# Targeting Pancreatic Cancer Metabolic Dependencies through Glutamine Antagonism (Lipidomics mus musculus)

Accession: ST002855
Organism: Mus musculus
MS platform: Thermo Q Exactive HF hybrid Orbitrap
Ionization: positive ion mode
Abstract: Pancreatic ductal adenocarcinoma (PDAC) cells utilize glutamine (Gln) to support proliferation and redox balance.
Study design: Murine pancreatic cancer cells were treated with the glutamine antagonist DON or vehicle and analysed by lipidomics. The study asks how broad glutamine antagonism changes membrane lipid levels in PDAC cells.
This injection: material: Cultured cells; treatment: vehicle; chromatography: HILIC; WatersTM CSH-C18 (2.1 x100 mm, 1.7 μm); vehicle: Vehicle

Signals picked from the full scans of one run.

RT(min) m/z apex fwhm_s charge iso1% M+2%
14.04 818.6041 3.1e5 7 1 60 -
14.06 748.5850 4.1e5 9 1 48 -
14.08 768.5899 4.6e5 5 1 48 -
14.08 820.6418 4.4e5 9 1 50 13
14.10 718.5382 3.3e6 7 1 42 10
14.10 812.6158 9.1e5 9 1 54 -
14.10 740.5200 6.7e5 5 1 48 11
14.10 550.2171 3.0e5 14 1 47 25
14.10 762.5018 2.6e5 5 1 40 -
14.10 733.6215 2.3e5 5 - - -
14.10 688.5274 2.2e5 4 - - -
14.10 465.4275 2.1e5 106 - - -
14.12 738.5432 2.1e5 6 - - -
14.15 768.5534 6.2e6 6 1 49 13
14.15 790.5352 1.2e6 6 1 46 13
14.15 812.5170 3.3e5 6 1 46 -
14.17 744.5538 5.9e6 7 1 44 11
14.17 766.5354 1.1e6 6 1 47 -
14.17 794.5683 3.9e5 6 1 48 -
14.17 788.5171 3.5e5 7 1 41 -
14.20 718.5747 1.8e6 6 1 44 -
14.20 532.4391 6.6e5 11 1 30 4
14.20 573.4656 6.4e5 11 1 37 5
14.20 820.6215 5.9e5 6 1 53 -
14.20 728.5589 5.2e5 8 1 47 10
14.20 515.4126 4.7e5 11 1 36 4
14.20 740.5580 2.6e5 12 1 54 14
14.20 537.3945 2.4e5 11 1 34 -
14.22 770.6057 2.1e6 13 1 50 -
14.22 748.5848 2.7e5 5 1 44 -
14.24 663.4537 2.5e6 14 1 47 11
14.24 721.5068 2.1e6 15 1 51 12
14.24 750.5579 1.2e6 14 1 53 45
14.24 764.5739 1.1e6 14 1 53 -
14.24 680.4802 1.0e6 15 1 53 12
14.24 822.6368 6.2e5 5 1 54 17
14.24 595.5883 5.3e5 7 1 36 -
14.24 537.5350 4.6e5 7 1 41 -
14.24 690.5431 3.1e5 5 1 46 -
14.26 744.5900 7.3e6 5 1 47 -
14.26 796.6209 1.6e6 8 1 47 13
14.26 766.5714 1.2e6 5 1 48 -
14.29 776.5582 1.0e6 6 1 51 -
14.29 798.5402 2.3e5 6 1 58 -
14.31 720.5902 9.7e6 7 1 46 11
14.31 774.6000 1.7e6 7 1 52 12
14.31 742.5722 1.4e6 6 1 42 -
14.31 726.5428 8.6e5 6 1 46 -
14.31 800.6157 7.6e5 7 1 47 12
14.31 562.5167 4.5e5 6 - - -
14.31 792.5874 3.4e5 13 1 41 -
14.31 796.5822 2.5e5 7 1 53 -
14.33 540.5346 1.2e6 6 1 38 -
14.33 598.5878 3.2e5 6 - - -
14.33 447.3465 2.7e5 77 - - -
14.33 778.6422 2.2e5 6 - - -
14.36 1074.3059 2.2e5 4 1 46 -
14.36 1072.3064 2.1e5 4 - - -
14.38 746.6059 4.9e7 6 1 48 12
14.38 768.5871 6.6e6 6 1 44 -
14.38 804.6583 2.4e6 6 1 50 14
14.38 1492.2028 4.3e5 6 1 96 45
14.38 853.5647 3.8e5 9 1 55 9
14.38 784.5607 3.3e5 9 1 51 -
14.38 1514.1849 3.1e5 6 1 112 -
14.38 769.0893 3.0e5 6 - - -
14.38 1141.3867 2.6e5 6 2 164 -
14.41 778.5734 6.3e5 6 1 52 -
14.41 659.4369 2.0e5 10 1 49 -
14.43 772.6209 1.7e7 6 1 50 13
14.43 794.6026 2.4e6 6 1 48 -
14.43 796.6220 1.4e6 6 1 52 -
14.43 754.5740 1.2e6 8 1 49 -
14.43 830.6740 7.4e5 7 1 47 -
14.43 822.6364 6.0e5 6 1 48 -
14.43 776.5553 2.1e5 8 - - -
14.43 601.3837 2.1e5 11 1 40 -
14.45 780.5890 6.1e5 6 1 55 17
14.45 879.5805 2.1e5 7 1 39 -
14.48 531.4075 4.1e5 77 1 35 -
14.48 770.5702 2.3e5 7 1 56 -
14.50 702.5431 6.6e6 5 1 45 -
14.50 724.5250 1.3e6 5 1 44 -
14.50 732.5535 4.5e5 5 1 41 -
14.50 746.5072 3.8e5 4 1 40 -
14.50 838.6313 3.6e5 5 1 55 18
14.52 752.5587 1.9e6 6 1 48 -
14.52 812.6158 8.2e5 6 1 48 -
14.52 774.5405 3.8e5 6 1 47 -
14.55 728.5588 1.7e6 11 1 46 -
14.55 734.6056 4.3e5 7 1 45 16
14.55 750.5403 3.9e5 9 1 49 -
14.62 684.2031 1.2e7 9 1 68 46
14.62 704.5586 8.7e6 6 1 46 11
14.62 725.2293 1.9e6 8 1 61 38
14.62 726.5405 1.5e6 6 1 45 -
14.62 759.6370 1.4e6 6 1 49 -
14.62 762.6000 1.2e6 6 1 46 -
14.62 781.6191 3.3e5 5 1 46 -
14.62 748.5225 3.1e5 8 1 43 -
14.62 563.5395 2.8e5 6 - - -
14.64 730.5741 4.5e6 7 1 45 12
14.64 754.5745 1.4e6 7 1 46 -
14.64 780.5899 5.4e5 7 1 46 -
14.64 558.5088 4.0e5 7 1 39 -
14.64 758.6053 3.7e5 7 1 42 -
14.64 776.5571 2.4e5 8 1 43 -
14.64 563.4643 2.2e5 9 - - -
14.67 788.6161 2.1e7 6 1 49 13
14.67 814.6311 4.4e6 6 1 52 15
14.67 811.6680 3.9e6 6 1 56 14
14.67 810.5977 3.0e6 6 1 48 13
14.67 846.6685 1.1e6 6 1 47 13
14.67 833.6499 8.7e5 6 1 49 13
14.67 836.6132 6.3e5 6 1 38 -
14.67 895.5753 3.2e5 7 1 59 19
14.67 872.6846 2.3e5 6 1 47 -
14.67 826.5715 2.0e5 6 1 53 -
14.70 584.5247 1.8e6 7 1 39 8
14.70 770.5695 7.3e5 9 1 47 -
14.70 734.6055 3.9e5 6 - - -
14.70 549.4877 2.6e5 7 1 43 -
14.72 785.6534 2.6e6 6 1 48 14
14.72 589.4800 8.2e5 6 1 38 8
14.72 807.6349 6.9e5 6 1 48 13
14.74 798.6369 5.3e5 19 1 53 14
14.74 822.6579 3.0e5 5 1 52 87
14.76 610.5408 1.8e6 5 1 41 8
14.76 760.6215 1.1e6 8 1 52 11
14.76 615.4960 1.1e6 5 1 39 9
14.76 651.5673 2.6e5 5 1 37 8
14.79 1146.3263 2.1e5 5 1 97 110
14.81 840.6474 2.8e5 8 1 60 18
14.85 746.5695 7.2e6 6 1 48 11
14.85 538.5194 7.2e6 6 1 38 7
14.85 596.5725 6.3e6 6 1 40 8
14.85 768.5509 1.5e6 6 1 45 8
14.85 625.6242 1.2e6 6 1 41 -
14.85 560.5010 1.1e6 6 1 37 -
14.85 639.6399 8.5e5 6 1 46 -
14.85 790.5329 5.4e5 6 1 44 -
14.85 772.5849 4.0e5 6 1 36 -
14.85 754.5746 2.5e5 7 1 55 -
14.85 536.1652 2.3e5 95 - - -
14.88 624.2364 2.6e6 8 1 56 34
14.88 787.6686 3.5e5 6 1 48 17
14.88 716.5590 2.6e5 6 1 41 -
14.88 778.6163 2.5e5 4 - - -
14.90 636.5563 2.5e5 7 1 41 9
14.90 761.6531 2.4e5 6 1 46 -
14.92 813.6842 2.6e5 12 1 47 16
14.94 799.6687 9.9e5 5 1 50 13
14.94 821.6507 3.2e5 5 1 42 -
14.96 756.5905 5.4e5 5 1 42 11
14.96 798.6373 4.5e5 5 1 46 -
14.96 781.6779 4.5e5 5 1 46 -
14.96 718.5748 2.8e5 6 1 48 -
14.98 772.6216 1.6e6 6 1 48 -
14.98 773.6530 2.9e5 5 - - -
14.98 794.6035 2.5e5 6 1 55 -
15.01 802.6320 2.5e5 8 1 45 -
15.03 610.5401 7.1e5 6 1 38 8
15.03 754.5744 4.4e5 5 1 47 -
15.05 748.6217 2.8e6 5 1 50 12
15.05 605.5848 1.2e6 5 1 35 -
15.05 770.6037 4.3e5 5 1 47 -
15.07 800.6526 1.0e6 13 1 53 14
15.09 774.6372 6.7e6 8 1 50 13
15.09 796.6189 1.1e6 8 1 50 9
15.09 623.6201 5.1e5 8 1 38 8
15.09 565.5666 4.8e5 8 1 41 9
15.09 644.5614 3.0e5 5 1 46 -
15.09 881.5964 2.3e5 7 1 48 12
15.09 649.5168 2.2e5 4 1 40 -
15.11 782.6054 2.3e5 5 - - -
15.16 756.5904 4.2e5 5 1 47 -
15.20 730.5746 1.7e6 7 1 48 -
15.20 752.5562 4.6e5 7 1 43 -
15.20 552.5349 4.0e5 5 1 37 -
15.20 610.5882 3.3e5 5 1 47 -
15.20 826.6681 2.4e5 7 1 53 12
15.20 774.5382 2.1e5 7 1 44 -
15.24 758.2218 1.0e7 8 1 73 58
15.24 799.2482 3.6e6 8 1 71 55
15.24 920.6435 3.9e5 5 1 54 -
15.24 828.2995 2.3e5 8 1 79 48
15.28 813.6840 1.5e7 7 1 54 14
15.28 835.6656 3.7e6 7 1 54 15
15.28 732.5902 1.6e6 8 1 49 12
15.28 836.1673 2.4e5 5 - - -
15.30 787.6686 1.0e7 7 1 51 14
15.30 809.6503 2.6e6 7 1 52 13
15.30 816.6469 7.1e5 9 1 51 13
15.30 842.6625 5.3e5 8 1 56 16
15.30 491.2596 4.1e5 12 1 23 -
15.30 527.5032 3.7e5 8 1 38 -
15.30 754.5724 3.5e5 8 1 46 -
15.30 509.4926 2.1e5 9 1 42 -
15.30 549.4857 2.0e5 9 1 45 -
15.33 548.5036 1.0e6 21 1 41 7
15.33 646.5769 3.9e5 5 1 43 -
15.33 629.5503 3.7e5 4 1 45 -
15.33 651.5322 3.1e5 5 1 34 -
15.33 894.6278 2.8e5 8 1 47 -
15.33 625.5165 2.1e5 5 1 43 -
15.35 553.5188 8.8e5 9 1 41 9
15.35 575.5007 5.4e5 7 1 41 7
15.35 586.5403 4.9e5 5 1 41 -
15.35 535.5083 3.8e5 7 1 40 -
15.35 591.4956 2.7e5 7 1 37 -
15.37 662.5720 6.7e5 5 1 44 -
15.37 758.6058 3.8e5 13 1 47 12
15.37 667.5271 3.4e5 5 1 51 9
15.39 612.5564 3.2e6 5 1 41 9
15.39 617.5115 1.5e6 5 1 40 8
15.39 577.5189 4.7e5 5 1 40 -
15.39 653.5828 4.1e5 5 1 44 -
15.42 638.5721 3.1e6 7 1 43 9
15.42 643.5272 1.5e6 7 1 42 10
15.42 679.5987 4.6e5 7 1 50 -
15.42 603.5349 3.1e5 15 1 42 -
15.44 1295.3644 2.2e5 4 1 111 82
15.47 698.2550 2.8e6 8 1 69 43
15.47 832.6633 1.2e6 5 1 56 16
15.47 810.6816 1.1e6 5 1 56 16
15.47 579.5347 3.8e5 12 1 44 -
15.47 739.2816 3.8e5 7 1 61 44
15.47 601.5167 2.8e5 12 1 35 7
15.49 815.6996 2.2e6 5 1 59 16
15.49 550.6284 1.3e6 10 1 41 8
15.49 837.6815 6.4e5 5 1 50 13
15.51 784.6659 2.0e6 6 1 55 15
15.51 806.6475 2.0e6 6 1 55 16
15.51 766.6548 3.2e5 6 1 41 -
15.53 566.5506 1.2e7 6 1 40 8
15.53 624.6040 9.9e6 6 1 43 9
15.53 653.6556 2.4e6 6 1 46 11
15.53 667.6712 1.9e6 6 1 45 11
15.53 588.5324 1.7e6 6 1 39 -
15.53 789.6841 1.5e6 6 1 47 15
15.53 811.6657 4.0e5 6 1 46 -
15.53 639.6398 2.4e5 6 - - -
15.57 646.6135 1.3e6 5 1 45 8
15.57 668.5954 9.7e5 5 1 51 10
15.57 704.6662 8.4e5 5 1 50 13
15.57 628.6026 5.2e5 5 1 40 -
15.57 663.5536 2.9e5 5 - - -
15.57 827.6998 2.0e5 7 1 59 -
15.61 801.6844 1.2e6 5 1 52 -
15.61 620.5981 5.7e5 5 1 39 11
15.61 642.5795 4.8e5 5 1 42 8
15.61 678.6510 3.8e5 5 1 41 13
15.61 823.6662 3.5e5 5 1 52 -
15.61 602.5873 2.5e5 5 1 43 -
15.65 664.5879 3.1e5 6 1 47 10
15.65 669.5431 2.0e5 5 1 46 -
15.68 776.6528 7.5e5 5 1 51 16
15.70 802.6684 1.2e6 9 1 52 14
15.70 828.6844 5.8e5 8 1 53 16
15.72 808.6637 4.6e5 6 1 50 -
15.72 786.6820 3.8e5 6 1 51 -
15.74 832.2408 6.0e6 6 1 80 67
15.74 873.2671 3.6e6 6 1 84 70
15.77 758.6059 2.2e5 7 1 51 -
15.79 820.6636 3.0e5 7 1 55 18
15.79 798.6820 2.3e5 6 1 47 -
15.83 664.5879 6.3e5 5 1 48 -
15.83 669.5430 3.7e5 5 1 43 -
15.83 580.5663 3.2e5 5 1 37 8
15.83 638.6200 2.9e5 5 1 41 15
15.85 841.7153 4.7e5 6 1 56 16
15.85 760.6216 3.7e5 8 1 51 11
15.89 815.7005 1.1e7 5 1 55 15
15.89 837.6816 3.4e6 5 1 50 13
15.89 922.6596 4.6e5 5 1 51 15
15.89 838.1832 3.8e5 5 - - -
15.94 772.2739 1.6e6 9 1 74 55
15.94 555.5347 7.2e5 5 1 37 -
15.94 813.3008 4.9e5 8 1 75 49
15.94 577.5167 4.7e5 7 1 37 -
15.94 537.5242 3.3e5 7 1 39 -
15.96 581.5504 2.4e6 6 1 42 9
15.96 603.5325 1.6e6 6 1 37 7
15.96 563.5397 8.6e5 6 1 40 9
15.96 639.6038 4.7e5 6 1 36 -
15.96 614.5720 3.4e5 6 1 42 -
15.96 619.5275 2.2e5 6 1 47 -
15.98 640.5879 3.0e6 6 1 43 9
15.98 607.5662 7.6e5 5 1 45 9
15.98 629.5481 5.1e5 6 1 42 -
15.98 598.5770 4.7e5 9 1 40 9
15.98 681.6142 4.6e5 6 1 41 -
15.98 666.6034 4.2e5 11 1 48 11
15.98 624.5927 3.4e5 10 1 37 -
15.98 605.5506 3.2e5 6 1 39 -
15.98 665.6192 2.5e5 8 1 39 -
15.98 589.5552 2.3e5 6 1 45 -
16.01 645.5428 1.4e6 6 1 42 9
16.01 763.5537 3.1e5 11 1 47 13
16.01 705.5004 2.7e5 11 1 49 11
16.01 806.6212 2.4e5 12 1 49 -
16.03 785.6189 3.1e5 5 1 58 -
16.03 744.5927 2.6e5 5 1 55 17
16.05 812.6973 2.4e6 6 1 53 15
16.05 834.6788 2.3e6 6 1 55 15
16.05 794.6864 3.9e5 5 1 56 -
16.07 648.6291 3.4e6 6 1 48 11
16.07 706.6819 2.3e6 6 1 47 12
16.07 670.6108 1.9e6 6 1 46 10
16.07 630.6184 1.4e6 6 1 43 -
16.07 817.7154 8.3e5 6 1 50 -
16.07 839.6970 2.2e5 7 1 48 -
16.10 906.2594 5.0e6 6 1 89 76
16.10 594.5821 4.8e6 6 1 42 8
16.10 947.2856 3.8e6 6 1 89 73
16.10 652.6353 3.7e6 6 1 48 10
16.10 622.6135 2.1e6 6 1 40 9
16.10 681.6868 9.5e5 6 1 50 -
16.10 695.7024 8.5e5 6 - - -
16.10 616.5641 5.7e5 6 - - -
16.12 644.5956 1.3e6 6 1 43 -
16.12 680.6666 1.2e6 6 1 39 -
16.12 604.6027 9.2e5 6 1 45 -
16.21 804.6843 3.2e5 5 1 53 17
16.21 830.6999 2.7e5 9 1 54 16
16.23 836.6950 2.7e5 5 1 51 -
16.23 814.7135 2.3e5 5 1 53 -
16.27 650.6452 6.0e5 5 1 55 11
16.27 672.6271 3.2e5 5 1 47 -
16.27 708.6982 2.7e5 5 1 48 11
16.29 624.6294 5.6e5 5 1 42 -
16.29 646.6114 2.6e5 5 1 43 -
16.29 682.6825 2.1e5 6 1 50 -
16.31 846.2928 8.6e5 10 1 84 67
16.31 887.3194 4.0e5 8 1 76 63
16.33 814.6712 1.3e6 5 1 63 19
16.33 819.6262 5.4e5 5 1 61 19
16.33 855.6972 3.3e5 5 1 63 -
16.37 636.6295 2.9e5 5 1 43 -
16.37 694.6824 2.3e5 5 1 48 -
16.37 658.6112 2.1e5 5 1 46 -
16.39 843.7317 3.9e5 6 1 49 12
16.42 980.2788 4.2e6 6 1 92 86
16.42 1021.3052 3.5e6 6 1 98 89
16.47 642.6039 2.0e5 10 1 41 8
16.49 583.5664 2.2e5 5 1 42 -
16.51 609.5825 3.7e5 7 1 42 11
16.51 631.5643 2.6e5 8 1 45 8
16.51 862.7113 2.0e5 5 1 53 -
16.60 650.6455 3.0e6 6 1 46 11
16.60 708.6982 2.2e6 6 1 52 13
16.60 672.6272 1.8e6 6 1 48 10
16.60 632.6348 1.3e6 6 1 45 -
16.62 920.3119 3.5e5 7 1 92 79
16.62 1419.0070 2.3e5 7 1 85 42
16.69 1054.2979 4.3e6 6 1 101 99
16.69 1095.3239 3.5e6 6 1 107 105
16.77 853.6820 3.1e6 6 1 65 20
16.77 812.6556 2.5e6 6 1 62 19
16.77 652.6609 6.7e5 6 1 47 -
16.77 795.6292 6.3e5 6 1 63 20
16.77 817.6104 5.3e5 6 1 58 21
16.77 882.7332 3.4e5 6 1 68 21
16.77 710.7139 3.2e5 6 1 39 -
16.77 674.6426 2.6e5 6 1 43 -
16.90 721.4784 2.6e5 11 1 52 11
16.92 1128.3163 3.8e6 6 1 109 -
16.92 1169.3424 3.3e6 6 1 109 -
17.15 1202.3350 3.8e6 6 1 115 -
17.15 1243.3608 3.0e6 6 1 117 -
17.34 1276.3533 2.9e6 5 1 125 -
17.34 1317.3791 2.3e6 6 1 127 -
17.36 921.7442 2.5e5 6 1 62 -
17.36 880.7177 2.4e5 6 1 51 -
17.42 792.7078 7.1e5 7 1 55 15
17.42 833.7342 4.7e5 7 1 54 19
17.42 766.6920 3.4e5 6 1 53 14
17.42 807.7186 2.2e5 6 1 52 -
17.44 818.7234 5.8e5 12 1 57 18
17.44 859.7499 3.8e5 12 1 58 19
17.52 1350.3720 2.5e6 6 1 134 -
17.52 1391.3979 1.9e6 6 1 136 -
17.52 894.7545 2.4e5 6 1 64 -
17.52 844.7391 2.4e5 14 1 56 -
17.52 920.7701 2.4e5 7 1 67 -
17.52 1421.4510 2.3e5 5 1 98 75
17.68 1465.4165 1.3e6 4 1 143 -
17.68 896.7700 2.7e5 7 1 63 -
17.68 870.7546 2.4e5 11 1 67 -
17.71 1424.3907 1.8e6 4 1 136 -
17.76 820.7390 2.8e6 7 1 59 17
17.76 846.7544 2.4e6 9 1 59 19
17.76 861.7651 1.6e6 7 1 57 17
17.76 887.7807 1.3e6 9 1 62 20
17.76 794.7233 1.3e6 6 1 57 17
17.76 835.7497 7.2e5 6 1 55 17
17.76 825.6940 3.4e5 7 1 52 -
17.76 768.7075 3.0e5 6 1 51 -
17.76 890.8168 2.7e5 7 1 61 -
17.76 851.7097 2.7e5 9 1 60 16
